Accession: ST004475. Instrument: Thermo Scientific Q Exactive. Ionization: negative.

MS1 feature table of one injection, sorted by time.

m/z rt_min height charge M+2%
92.928 2.57 1.1e5 - -
118.970 2.57 6.9e4 - -
139.998 2.57 4.0e4 - -
189.858 2.57 3.2e4 - -
142.991 2.57 3.2e4 - -
195.087 2.57 3.0e4 - -
198.892 2.57 2.1e4 - -
257.939 2.57 1.8e4 - -
164.839 2.57 1.7e4 - -
125.024 2.57 1.6e4 - -
144.111 2.57 1.4e4 - -
157.871 2.58 3.9e4 - -
167.837 2.58 3.5e4 - -
74.962 2.58 1.8e4 - -
127.874 2.59 4.0e4 - -
286.890 2.59 2.5e4 - -
182.009 2.59 2.1e4 - -
197.014 2.59 1.9e4 - -
147.023 2.59 1.6e4 - -
76.012 2.59 1.6e4 - -
460.330 2.59 1.6e4 - -
124.002 2.59 1.4e4 - -
141.035 2.60 2.8e4 - -
183.012 2.60 2.8e4 - -
86.025 2.60 1.9e4 - -
113.036 2.60 1.8e4 - -
139.023 2.60 1.7e4 - -
267.090 2.60 1.6e4 - -
200.101 2.60 1.5e4 - -
289.087 2.62 1.8e4 - -
221.155 2.62 1.6e4 - -
140.036 2.62 1.5e4 - -
121.073 2.63 1.7e4 - -
88.012 2.63 1.7e4 - -
108.022 2.63 1.6e4 - -
83.001 2.64 4.2e4 - -
118.994 2.64 3.9e4 - -
88.998 2.64 1.6e4 - -
83.050 2.65 2.5e4 - -
194.989 2.65 2.3e4 - -
164.072 2.65 1.5e4 - -
160.070 2.66 1.9e4 - -
124.002 2.66 1.6e4 - -
71.050 2.66 1.5e4 - -
269.139 2.66 1.5e4 - -
144.024 2.66 1.4e4 - -
134.036 2.67 1.6e4 - -
89.051 2.67 1.6e4 - -
315.181 2.68 1.6e4 - -
139.077 2.69 7.9e4 - -
106.987 2.69 2.2e4 - -
197.118 2.69 1.7e4 - -
95.980 2.69 1.6e4 - -
105.955 2.70 3.1e4 - -
121.039 2.70 3.0e4 - -
257.176 2.70 2.7e4 - -
187.134 2.70 1.8e4 - -
345.192 2.70 1.6e4 - -
469.029 2.70 1.5e4 - -
180.041 2.70 1.5e4 - -
140.962 2.71 1.1e5 - -
191.056 2.71 1.8e4 - -
327.181 2.71 1.4e4 - -
105.955 2.72 3.3e4 - -
391.197 2.72 1.5e4 - -
120.020 2.72 1.5e4 - -
215.010 2.72 1.5e4 - -
352.213 2.72 1.4e4 - -
146.054 2.73 2.7e4 - -
402.359 2.73 2.1e4 - -
219.124 2.73 1.7e4 - -
427.018 2.73 1.7e4 - -
107.022 2.73 1.6e4 - -
120.988 2.73 1.5e4 - -
118.994 2.74 3.9e4 - -
225.113 2.74 1.7e4 - -
245.984 2.74 1.7e4 - -
405.213 2.74 1.6e4 - -
227.093 2.74 1.6e4 - -
329.161 2.74 1.5e4 - -
161.936 2.74 1.5e4 - -
419.229 2.74 1.4e4 - -
83.050 2.75 2.5e4 - -
224.803 2.75 2.4e4 - -
165.997 2.75 1.7e4 - -
180.030 2.75 1.6e4 - -
112.947 2.75 1.4e4 - -
381.009 2.76 2.6e4 - -
123.035 2.76 2.1e4 - -
200.101 2.76 1.6e4 - -
303.233 2.76 1.6e4 - -
184.919 2.77 3.2e4 - -
156.912 2.77 2.5e4 - -
181.917 2.77 1.6e4 - -
344.958 2.77 1.6e4 - -
76.012 2.77 1.4e4 - -
267.091 2.77 1.4e4 - -
182.920 2.78 4.1e4 - -
102.020 2.78 1.9e4 - -
141.073 2.78 1.4e4 - -
400.868 2.79 1.7e4 - -
196.025 2.79 1.7e4 - -
115.080 2.79 1.6e4 - -
157.872 2.80 6.2e4 - -
202.026 2.80 3.4e4 - -
159.869 2.80 2.5e4 - -
338.999 2.80 1.9e4 - -
273.917 2.80 1.7e4 - -
103.025 2.81 7.5e4 - -
232.975 2.81 6.1e4 - -
179.919 2.81 3.8e4 - -
191.035 2.81 1.7e4 - -
217.108 2.82 4.6e4 - -
131.014 2.82 2.2e4 - -
148.970 2.82 1.9e4 - -
460.330 2.82 1.5e4 - -
112.947 2.82 1.4e4 - -
182.922 2.83 7.1e4 - -
130.017 2.83 1.9e4 - -
375.202 2.83 1.5e4 - -
102.028 2.83 1.4e4 - -
203.023 2.84 3.3e4 - -
219.007 2.84 1.8e4 - -
76.970 2.84 1.7e4 - -
200.174 2.84 1.5e4 - -
88.015 2.84 1.5e4 - -
167.016 2.85 8.3e4 - -
125.043 2.85 2.5e4 - -
163.046 2.85 2.2e4 - -
119.062 2.85 1.6e4 - -
115.004 2.86 1.0e5 - -
269.139 2.86 1.4e4 - -
111.082 2.86 1.4e4 - -
159.887 2.87 2.6e4 - -
105.052 2.87 1.8e4 - -
147.023 2.87 1.8e4 - -
202.029 2.87 1.7e4 - -
163.061 2.87 1.4e4 - -
203.930 2.88 2.6e4 - -
199.009 2.88 2.2e4 - -
220.991 2.88 2.0e4 - -
183.984 2.88 1.7e4 - -
88.012 2.88 1.6e4 - -
113.036 2.88 1.6e4 - -
133.992 2.88 1.5e4 - -
272.922 2.88 1.5e4 - -
183.037 2.89 1.7e4 - -
191.056 2.90 1.8e4 - -
235.119 2.90 1.6e4 - -
217.108 2.91 4.8e4 - -
163.988 2.91 1.8e4 - -
112.015 2.91 1.6e4 - -
150.026 2.91 1.5e4 - -
173.956 2.92 4.7e4 - -
318.974 2.92 2.1e4 - -
160.954 2.92 2.0e4 - -
200.023 2.92 1.9e4 - -
195.077 2.92 1.7e4 - -
221.155 2.92 1.6e4 - -
288.008 2.92 1.5e4 - -
134.036 2.92 1.5e4 - -
107.994 2.92 1.4e4 - -
83.050 2.93 2.1e4 - -
245.984 2.93 1.6e4 - -
161.936 2.93 1.5e4 - -
165.997 2.93 1.4e4 - -
105.955 2.94 4.4e4 - -
119.077 2.94 3.3e4 - -
327.181 2.95 1.6e4 - -
87.003 2.96 1.6e4 - -
319.140 2.96 1.5e4 - -
83.050 2.97 2.2e4 - -
215.838 2.97 1.5e4 - -
434.948 2.98 2.3e4 - -
200.101 2.98 1.4e4 - -
172.142 2.98 1.4e4 - -
148.906 2.99 6.5e4 - -
203.033 2.99 1.5e4 - -
91.029 3.00 2.4e4 - -
124.002 3.00 1.7e4 - -
172.098 3.00 1.6e4 - -
120.020 3.00 1.5e4 - -
164.072 3.01 2.0e4 - -
237.975 3.01 2.0e4 - -
480.985 3.01 1.7e4 - -
460.330 3.01 1.6e4 - -
376.907 3.02 2.5e4 - -
355.920 3.02 1.6e4 - -
469.029 3.02 1.5e4 - -
151.023 3.03 4.0e4 - -
121.073 3.03 2.3e4 - -
155.035 3.03 1.9e4 - -
269.249 3.03 1.9e4 - -
150.026 3.03 1.8e4 - -
181.917 3.03 1.7e4 - -
182.010 3.03 1.6e4 - -
313.078 3.03 1.4e4 - -
301.129 3.04 1.8e4 - -
392.938 3.04 1.7e4 - -
157.006 3.04 1.5e4 - -
146.908 3.05 1.5e5 - -
86.025 3.05 3.5e4 - -
253.145 3.05 1.7e4 - -
128.005 3.05 1.7e4 - -
88.015 3.06 1.6e4 - -
102.028 3.06 1.6e4 - -
191.056 3.06 1.5e4 - -
243.160 3.08 2.7e4 - -
106.024 3.08 2.1e4 - -
87.003 3.08 1.7e4 - -
91.030 3.09 2.7e4 - -
121.039 3.10 3.2e4 - -
120.017 3.10 1.9e4 - -
204.913 3.10 1.5e4 - -
331.959 3.11 2.1e4 - -
163.061 3.11 1.4e4 - -
171.027 3.12 1.9e4 - -
125.024 3.12 1.7e4 - -
144.111 3.12 1.5e4 - -
76.012 3.12 1.5e4 - -
133.031 3.13 3.3e4 - -
183.984 3.13 2.0e4 - -
381.009 3.13 1.6e4 - -
200.101 3.13 1.4e4 - -
105.955 3.14 3.9e4 - -
119.077 3.14 3.5e4 - -
120.988 3.14 1.5e4 - -
83.050 3.15 2.7e4 - -
88.997 3.16 3.6e4 - -
115.021 3.16 2.6e4 - -
391.197 3.16 1.7e4 - -
450.980 3.16 1.6e4 - -
227.092 3.16 1.5e4 - -
187.134 3.16 1.5e4 - -
288.008 3.17 1.7e4 - -
107.022 3.17 1.5e4 - -
97.041 3.18 1.9e4 - -
440.886 3.18 1.6e4 - -
149.045 3.18 1.6e4 - -
186.085 3.18 1.5e4 - -
310.935 3.19 5.4e4 - -
105.955 3.19 4.0e4 - -
230.103 3.19 2.0e4 - -
123.035 3.21 1.9e4 - -
95.976 3.21 1.5e4 - -
118.994 3.22 3.9e4 - -
338.999 3.22 1.6e4 - -
87.003 3.22 1.5e4 - -
147.030 3.22 1.4e4 - -
112.015 3.23 1.5e4 - -
120.988 3.24 3.2e4 - -
199.009 3.24 1.6e4 - -
355.920 3.24 1.6e4 - -
303.233 3.24 1.4e4 - -
93.009 3.25 2.3e4 - -
219.124 3.25 1.6e4 - -
144.992 3.26 2.4e4 - -
215.129 3.26 1.7e4 - -
89.052 3.27 1.8e4 - -
295.264 3.27 1.7e4 - -
108.022 3.27 1.7e4 - -
253.145 3.27 1.7e4 - -
134.025 3.27 1.4e4 - -
492.990 3.28 1.5e4 - -
213.113 3.28 1.5e4 - -
83.001 3.29 4.3e4 - -
151.076 3.30 1.5e4 - -
76.970 3.32 1.7e4 - -
375.202 3.32 1.6e4 - -
181.917 3.32 1.4e4 - -
123.035 3.33 2.1e4 - -
158.956 3.33 1.8e4 - -
344.958 3.33 1.5e4 - -
294.179 3.34 1.6e4 - -
247.938 3.35 2.1e4 - -
269.139 3.36 1.6e4 - -
180.041 3.36 1.5e4 - -
132.982 3.36 1.5e4 - -
158.090 3.36 1.5e4 - -
419.229 3.36 1.4e4 - -
267.091 3.37 1.6e4 - -
186.077 3.37 1.5e4 - -
180.067 3.38 1.6e4 - -
107.994 3.38 1.5e4 - -
219.124 3.38 1.5e4 - -
112.004 3.39 1.5e4 - -
203.033 3.40 1.9e4 - -
280.957 3.40 1.4e4 - -
289.948 3.41 3.0e4 - -
85.974 3.42 2.5e4 - -
245.984 3.43 1.4e4 - -
76.012 3.43 1.4e4 - -
229.144 3.44 5.0e4 - -
83.049 3.44 4.6e4 - -
119.077 3.44 3.8e4 - -
129.006 3.44 1.6e4 - -
253.145 3.44 1.5e4 - -
197.049 3.44 1.5e4 - -
313.910 3.45 2.6e4 - -
129.031 3.45 1.8e4 - -
199.009 3.45 1.5e4 - -
201.020 3.45 1.4e4 - -
102.028 3.45 1.4e4 - -
244.963 3.46 1.4e4 - -
118.993 3.48 3.7e4 - -
111.082 3.49 1.4e4 - -
334.896 3.51 3.5e4 - -
289.087 3.51 1.7e4 - -
87.003 3.52 1.4e4 - -
310.878 3.53 1.7e4 - -
146.021 3.54 1.5e4 - -
148.970 3.55 1.7e4 - -
163.061 3.55 1.4e4 - -
244.906 3.56 2.4e4 - -
252.930 3.57 1.7e4 - -
270.942 3.58 1.0e5 - -
105.955 3.58 2.9e4 - -
220.945 3.58 2.4e4 - -
294.904 3.59 4.6e4 - -
356.904 3.59 2.1e4 - -
112.947 3.59 1.7e4 - -
211.098 3.59 1.5e4 - -
102.020 3.60 2.9e4 - -
286.916 3.60 2.1e4 - -
83.001 3.61 4.6e4 - -
227.165 3.61 1.5e4 - -
379.881 3.61 1.4e4 - -
119.077 3.62 3.7e4 - -
86.025 3.62 2.4e4 - -
85.974 3.62 2.0e4 - -
106.024 3.62 1.9e4 - -
221.155 3.62 1.7e4 - -
268.924 3.63 2.7e4 - -
253.217 3.63 1.6e4 - -
241.181 3.63 1.4e4 - -
216.880 3.65 1.6e4 - -
98.967 3.65 1.4e4 - -
83.049 3.66 6.0e4 - -
121.073 3.66 4.3e4 - -
207.945 3.67 5.0e4 - -
162.960 3.68 1.6e5 - -
245.895 3.68 1.2e5 - -
121.039 3.68 2.6e4 - -
273.917 3.68 2.1e4 - -
247.892 3.68 1.8e4 - -
228.932 3.69 1.2e5 - -
237.091 3.69 3.3e4 - -
206.950 3.69 1.9e4 - -
174.986 3.69 1.7e4 - -
128.035 3.70 1.5e5 - -
215.129 3.70 1.1e5 - -
188.939 3.70 5.7e4 - -
400.868 3.70 2.5e4 - -
147.030 3.70 1.6e4 - -
141.072 3.71 9.6e4 - -
143.916 3.71 7.9e4 - -
83.001 3.71 6.4e4 - -
181.014 3.71 4.6e4 - -
113.036 3.71 1.5e4 - -
142.996 3.72 8.8e4 - -
100.986 3.72 3.4e4 - -
272.922 3.72 2.4e4 - -
245.139 3.72 1.9e4 - -
134.895 3.72 1.6e4 - -
132.030 3.72 1.6e4 - -
199.038 3.72 1.6e4 - -
191.056 3.72 1.4e4 - -
238.011 3.73 1.5e4 - -
362.961 3.73 1.4e4 - -
105.019 3.74 3.2e4 - -
103.004 3.74 2.1e4 - -
76.970 3.74 2.1e4 - -
96.977 3.74 2.0e4 - -
204.913 3.74 1.8e4 - -
280.957 3.75 2.5e4 - -
301.129 3.75 1.6e4 - -
145.014 3.75 1.4e4 - -
124.007 3.75 1.4e4 - -
188.905 3.76 2.2e4 - -
218.993 3.76 1.5e4 - -
129.019 3.77 1.2e5 - -
201.113 3.77 1.0e5 - -
83.049 3.77 6.1e4 - -
154.966 3.77 4.6e4 - -
141.092 3.77 2.2e4 - -
165.092 3.77 1.5e4 - -
116.080 3.77 1.4e4 - -
148.028 3.78 2.0e4 - -
123.035 3.78 1.8e4 - -
205.072 3.78 1.7e4 - -
180.030 3.78 1.4e4 - -
96.960 3.79 4.0e4 - -
91.030 3.79 2.6e4 - -
313.165 3.79 1.6e4 - -
242.213 3.79 1.4e4 - -
112.052 3.80 1.4e4 - -
402.359 3.81 2.5e4 - -
303.233 3.81 2.1e4 - -
288.008 3.81 1.9e4 - -
157.006 3.81 1.8e4 - -
